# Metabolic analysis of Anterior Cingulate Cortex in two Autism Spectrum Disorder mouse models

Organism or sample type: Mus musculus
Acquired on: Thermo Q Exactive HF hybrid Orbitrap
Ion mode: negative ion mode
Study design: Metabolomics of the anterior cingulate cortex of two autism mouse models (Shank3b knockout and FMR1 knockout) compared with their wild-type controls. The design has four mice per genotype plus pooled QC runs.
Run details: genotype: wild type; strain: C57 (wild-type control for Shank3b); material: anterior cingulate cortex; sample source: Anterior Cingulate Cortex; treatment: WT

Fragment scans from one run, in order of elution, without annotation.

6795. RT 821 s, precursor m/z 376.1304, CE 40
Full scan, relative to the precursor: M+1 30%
BIG PEAKS (over 30%): m/z 59.0141	199.1713	376.1316
MID-SIZE PEAKS (5 to 30%): m/z 82.8878	130.0184	200.1736	263.7097	264.8179	302.2952

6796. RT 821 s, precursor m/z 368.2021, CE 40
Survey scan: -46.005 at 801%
BIG PEAKS (over 30%): m/z 116.9207	116.9291	117.9195	117.9287	149.9198	182.8880

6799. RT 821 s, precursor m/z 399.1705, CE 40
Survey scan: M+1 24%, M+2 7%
BIG PEAKS (over 30%): m/z 154.9479
MID-SIZE PEAKS (5 to 30%): m/z 172.9584	399.1701
SMALL PEAKS (up to 5%): m/z 381.1582

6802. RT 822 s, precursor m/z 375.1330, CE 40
BIG PEAKS (over 30%): m/z 59.0141	199.1710	302.2913	375.1332
MID-SIZE PEAKS (5 to 30%): m/z 80.9613	116.8539	131.0140	345.1555

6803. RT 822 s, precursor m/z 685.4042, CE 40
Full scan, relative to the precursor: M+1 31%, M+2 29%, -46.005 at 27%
BIG PEAKS (over 30%): m/z 78.9594	252.0639	285.1836	381.1592	559.0171

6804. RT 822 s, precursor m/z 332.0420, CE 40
BIG PEAKS (over 30%): m/z 73.0683	142.9253	287.8318	314.0283	314.0695	332.0428

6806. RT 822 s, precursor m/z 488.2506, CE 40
BIG PEAKS (over 30%): m/z 131.0138	146.8270	369.9008	488.2486

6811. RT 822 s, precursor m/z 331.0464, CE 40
BIG PEAKS (over 30%): m/z 142.9256
MID-SIZE PEAKS (5 to 30%): m/z 92.0336	313.0366

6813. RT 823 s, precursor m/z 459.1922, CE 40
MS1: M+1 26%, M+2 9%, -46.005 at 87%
BIG PEAKS (over 30%): m/z 154.9479	302.2877	399.1713
MID-SIZE PEAKS (5 to 30%): m/z 214.9153	260.7475	270.9265	441.1221

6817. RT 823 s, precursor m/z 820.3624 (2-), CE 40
BIG PEAKS (over 30%): m/z 290.0896	1059.5323	1350.6317	1351.6283
MID-SIZE PEAKS (5 to 30%): m/z 172.9633	189.8619	242.1375	658.6241	674.8114

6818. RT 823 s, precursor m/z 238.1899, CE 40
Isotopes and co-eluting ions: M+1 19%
BIG PEAKS (over 30%): m/z 59.0140	238.1887
MID-SIZE PEAKS (5 to 30%): m/z 60.0174	123.0951	177.9496

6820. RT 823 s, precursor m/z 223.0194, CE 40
BIG PEAKS (over 30%): m/z 223.0226
MID-SIZE PEAKS (5 to 30%): m/z 69.9743	71.9464	89.0028	93.0026	99.9266	172.1631	179.0133

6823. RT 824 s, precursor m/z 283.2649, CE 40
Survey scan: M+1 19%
BIG PEAKS (over 30%): m/z 283.2648
SMALL PEAKS (up to 5%): m/z 122.0182

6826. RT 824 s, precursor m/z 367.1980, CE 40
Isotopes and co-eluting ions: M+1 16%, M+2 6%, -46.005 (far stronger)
BIG PEAKS (over 30%): m/z 86.2719	97.6721	114.9085	116.9289	216.3492

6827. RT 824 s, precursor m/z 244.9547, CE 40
BIG PEAKS (over 30%): m/z 142.9254	244.9553
MID-SIZE PEAKS (5 to 30%): m/z 143.9252

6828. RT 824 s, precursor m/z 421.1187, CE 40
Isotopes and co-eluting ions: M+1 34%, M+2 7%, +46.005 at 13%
BIG PEAKS (over 30%): m/z 421.1186
MID-SIZE PEAKS (5 to 30%): m/z 99.9260	224.2190	233.9107	234.9193	236.8622	237.8701	251.9225	261.9429

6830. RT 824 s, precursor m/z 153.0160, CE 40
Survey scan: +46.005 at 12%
BIG PEAKS (over 30%): m/z 133.0097
MID-SIZE PEAKS (5 to 30%): m/z 51.2500	98.0865	153.0158
SMALL PEAKS (up to 5%): m/z 103.2463

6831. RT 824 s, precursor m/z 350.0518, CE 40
BIG PEAKS (over 30%): m/z 52.9972	218.0306	288.3272	336.9721

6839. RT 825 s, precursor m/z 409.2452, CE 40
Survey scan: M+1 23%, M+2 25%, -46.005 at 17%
BIG PEAKS (over 30%): m/z 59.0140	241.5663
MID-SIZE PEAKS (5 to 30%): m/z 103.2464	197.7254	222.1668	224.3086	302.3085

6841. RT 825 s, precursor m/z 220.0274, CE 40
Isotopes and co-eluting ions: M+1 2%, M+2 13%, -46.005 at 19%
BIG PEAKS (over 30%): m/z 220.0272
MID-SIZE PEAKS (5 to 30%): m/z 89.0025
SMALL PEAKS (up to 5%): m/z 86.0098	87.0066	88.0060	109.0159	117.9290	119.9246	143.9259	164.1912	176.0202	202.8501

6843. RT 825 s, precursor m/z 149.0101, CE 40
BIG PEAKS (over 30%): m/z 149.0100
MID-SIZE PEAKS (5 to 30%): m/z 53.4463	74.9911	93.0016
SMALL PEAKS (up to 5%): m/z 75.3397	84.8466

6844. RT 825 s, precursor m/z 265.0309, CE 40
BIG PEAKS (over 30%): m/z 96.9605	133.0096
MID-SIZE PEAKS (5 to 30%): m/z 131.0140	221.0247	245.0228	265.0331
SMALL PEAKS (up to 5%): m/z 52.9970	59.0140	103.9649

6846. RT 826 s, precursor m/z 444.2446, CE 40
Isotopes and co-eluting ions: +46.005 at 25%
BIG PEAKS (over 30%): m/z 444.2429
MID-SIZE PEAKS (5 to 30%): m/z 56.9390	149.1249	302.2935

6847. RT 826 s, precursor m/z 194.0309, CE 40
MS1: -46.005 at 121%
BIG PEAKS (over 30%): m/z 60.0205	78.0137	131.0146	149.1305	176.0212	176.8948

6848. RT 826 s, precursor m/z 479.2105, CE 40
BIG PEAKS (over 30%): m/z 302.2760	479.2100
MID-SIZE PEAKS (5 to 30%): m/z 101.1401	161.7953	168.0928	234.9859	357.2506	382.3829

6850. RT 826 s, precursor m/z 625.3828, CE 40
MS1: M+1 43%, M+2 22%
BIG PEAKS (over 30%): m/z 363.1490	381.1595
MID-SIZE PEAKS (5 to 30%): m/z 77.0569	140.9311	167.8679	625.3831

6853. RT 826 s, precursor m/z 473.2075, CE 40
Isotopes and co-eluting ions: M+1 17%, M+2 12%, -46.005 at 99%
BIG PEAKS (over 30%): m/z 172.1169	202.8761	302.3022

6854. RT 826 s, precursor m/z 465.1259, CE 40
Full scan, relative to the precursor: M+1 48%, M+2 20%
BIG PEAKS (over 30%): m/z 116.9292	302.3064	421.1149	465.1260
MID-SIZE PEAKS (5 to 30%): m/z 68.0365	209.8028	234.9216	251.9219	302.2727

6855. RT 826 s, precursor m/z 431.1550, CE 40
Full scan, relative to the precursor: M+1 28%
BIG PEAKS (over 30%): m/z 116.9291	142.9252	160.9361	431.1531
MID-SIZE PEAKS (5 to 30%): m/z 172.9715	177.0490	284.1572

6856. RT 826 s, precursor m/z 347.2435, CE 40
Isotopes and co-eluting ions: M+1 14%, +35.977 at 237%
BIG PEAKS (over 30%): m/z 82.1135	142.9244	302.2702	302.3127

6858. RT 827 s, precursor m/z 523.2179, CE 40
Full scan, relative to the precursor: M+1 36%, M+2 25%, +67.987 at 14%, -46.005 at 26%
BIG PEAKS (over 30%): m/z 75.8733	116.9290	157.0857	302.2817	393.2462	409.2025	505.2075

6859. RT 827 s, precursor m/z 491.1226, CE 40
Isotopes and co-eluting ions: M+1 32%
BIG PEAKS (over 30%): m/z 51.9419	302.2895	321.9269	326.8570	335.7359	358.9309	491.1187
MID-SIZE PEAKS (5 to 30%): m/z 81.0222	149.1343

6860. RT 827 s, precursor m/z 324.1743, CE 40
BIG PEAKS (over 30%): m/z 306.1590
MID-SIZE PEAKS (5 to 30%): m/z 76.9702	78.9670	152.9866	250.2737	288.1505	301.8538	302.2808	302.3150

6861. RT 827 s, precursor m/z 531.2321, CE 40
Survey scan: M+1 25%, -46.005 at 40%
BIG PEAKS (over 30%): m/z 55.9246	60.9165	61.9885	127.0266	285.2494	361.9726

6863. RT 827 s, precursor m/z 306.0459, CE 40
BIG PEAKS (over 30%): m/z 131.0140	174.0246	175.0209	288.0356
MID-SIZE PEAKS (5 to 30%): m/z 52.9946	111.8703	130.0179	244.0276	262.0401	302.2841	306.0454

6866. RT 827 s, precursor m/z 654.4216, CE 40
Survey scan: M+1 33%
BIG PEAKS (over 30%): m/z 654.4209
MID-SIZE PEAKS (5 to 30%): m/z 54.9564	114.0201	127.9977	237.1375	302.2869	377.4298	539.3892

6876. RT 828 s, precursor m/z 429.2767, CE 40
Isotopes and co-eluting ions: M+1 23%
BIG PEAKS (over 30%): m/z 282.2217	385.2844	429.2741
MID-SIZE PEAKS (5 to 30%): m/z 114.0202	116.9290	118.1224	184.9754	280.3300

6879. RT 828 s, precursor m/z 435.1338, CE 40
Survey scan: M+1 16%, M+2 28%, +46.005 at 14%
BIG PEAKS (over 30%): m/z 80.9622	302.2970	435.1323

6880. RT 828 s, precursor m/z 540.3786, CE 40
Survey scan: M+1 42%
BIG PEAKS (over 30%): m/z 257.2559	540.3765
MID-SIZE PEAKS (5 to 30%): m/z 50.9953	72.9139	89.1003	111.8441	268.1830	460.5388	521.6043

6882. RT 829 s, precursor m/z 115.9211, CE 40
BIG PEAKS (over 30%): m/z 99.9261	115.9210
SMALL PEAKS (up to 5%): m/z 100.9263

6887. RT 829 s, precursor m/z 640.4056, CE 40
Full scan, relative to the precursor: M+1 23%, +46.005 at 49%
BIG PEAKS (over 30%): m/z 302.2822	396.1776	640.3976
MID-SIZE PEAKS (5 to 30%): m/z 121.0777	149.1445	172.9565	182.2052	183.1255	257.7669	382.1167

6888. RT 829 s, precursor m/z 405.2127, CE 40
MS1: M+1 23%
BIG PEAKS (over 30%): m/z 70.0364	171.1920	302.2883	315.8676	391.1956	405.2131

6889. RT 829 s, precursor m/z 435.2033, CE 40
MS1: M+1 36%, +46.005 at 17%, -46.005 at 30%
BIG PEAKS (over 30%): m/z 77.0883	85.0482	352.0137	405.1301	435.2002

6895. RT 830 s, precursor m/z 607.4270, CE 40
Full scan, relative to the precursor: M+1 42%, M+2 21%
BIG PEAKS (over 30%): m/z 59.0140	302.2963	547.4020
MID-SIZE PEAKS (5 to 30%): m/z 55.9838	209.1509	322.3806	368.7641

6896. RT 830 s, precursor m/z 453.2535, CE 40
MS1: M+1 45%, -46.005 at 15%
BIG PEAKS (over 30%): m/z 59.0140
MID-SIZE PEAKS (5 to 30%): m/z 57.4395	82.7365	222.2020	315.3509

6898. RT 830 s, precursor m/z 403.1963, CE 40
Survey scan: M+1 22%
BIG PEAKS (over 30%): m/z 76.9703	303.1815	321.1942
MID-SIZE PEAKS (5 to 30%): m/z 79.0334	173.8214

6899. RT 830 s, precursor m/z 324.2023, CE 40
BIG PEAKS (over 30%): m/z 302.3014	306.1582
MID-SIZE PEAKS (5 to 30%): m/z 51.9203	76.9704	77.9699	78.9670	237.1706	288.1499

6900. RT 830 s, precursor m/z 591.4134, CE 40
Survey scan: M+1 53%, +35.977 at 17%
BIG PEAKS (over 30%): m/z 233.7681	269.2153	298.9105	389.8671

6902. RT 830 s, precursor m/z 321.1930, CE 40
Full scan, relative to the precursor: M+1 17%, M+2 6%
BIG PEAKS (over 30%): m/z 76.9703	303.1823	321.1929
MID-SIZE PEAKS (5 to 30%): m/z 94.9810	150.9894	287.1516	305.1616
SMALL PEAKS (up to 5%): m/z 74.9910	93.0016	134.9944	136.9737	149.0099	152.9687

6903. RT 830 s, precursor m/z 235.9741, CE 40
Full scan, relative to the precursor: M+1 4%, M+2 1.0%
BIG PEAKS (over 30%): m/z 59.0140
MID-SIZE PEAKS (5 to 30%): m/z 191.9846	235.9744

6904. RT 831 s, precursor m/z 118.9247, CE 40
BIG PEAKS (over 30%): m/z 118.9247
SMALL PEAKS (up to 5%): m/z 99.9260	101.9243	111.0191

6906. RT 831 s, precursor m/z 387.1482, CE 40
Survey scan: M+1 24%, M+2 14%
BIG PEAKS (over 30%): m/z 116.9289	302.2934	343.1413	387.1485
MID-SIZE PEAKS (5 to 30%): m/z 59.0141	92.8958	99.9263	159.8926	304.9263

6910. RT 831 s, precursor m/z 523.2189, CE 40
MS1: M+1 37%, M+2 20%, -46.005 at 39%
BIG PEAKS (over 30%): m/z 52.9893	52.9922	116.9290	149.1296	302.3040	409.2050	505.2057

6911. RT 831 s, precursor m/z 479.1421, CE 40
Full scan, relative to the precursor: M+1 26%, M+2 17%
BIG PEAKS (over 30%): m/z 78.9194	78.9591	116.9292	178.0785	435.1355	479.1419

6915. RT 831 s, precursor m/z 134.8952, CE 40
BIG PEAKS (over 30%): m/z 134.8951
MID-SIZE PEAKS (5 to 30%): m/z 99.9261
SMALL PEAKS (up to 5%): m/z 93.0352	117.9195	120.9777

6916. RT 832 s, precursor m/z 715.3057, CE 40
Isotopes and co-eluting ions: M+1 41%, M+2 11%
BIG PEAKS (over 30%): m/z 715.3035
MID-SIZE PEAKS (5 to 30%): m/z 172.9612	302.2912	321.0495	487.8323	498.0895	688.2982
SMALL PEAKS (up to 5%): m/z 66.9707

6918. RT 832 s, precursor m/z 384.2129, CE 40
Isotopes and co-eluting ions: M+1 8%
BIG PEAKS (over 30%): m/z 59.0141
MID-SIZE PEAKS (5 to 30%): m/z 60.0175	101.8801	118.9881	324.1937	376.9404

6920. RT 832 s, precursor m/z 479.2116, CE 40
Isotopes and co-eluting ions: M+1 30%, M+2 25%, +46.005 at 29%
BIG PEAKS (over 30%): m/z 302.2877	479.2108
MID-SIZE PEAKS (5 to 30%): m/z 80.9027	116.9293	234.9915	257.7932

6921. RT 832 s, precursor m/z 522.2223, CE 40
BIG PEAKS (over 30%): m/z 127.1497	137.0276	179.7879	292.7109	312.3254	504.2135

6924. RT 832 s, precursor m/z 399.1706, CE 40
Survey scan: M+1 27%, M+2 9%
BIG PEAKS (over 30%): m/z 154.9478
MID-SIZE PEAKS (5 to 30%): m/z 172.9583	399.1701
SMALL PEAKS (up to 5%): m/z 381.1604
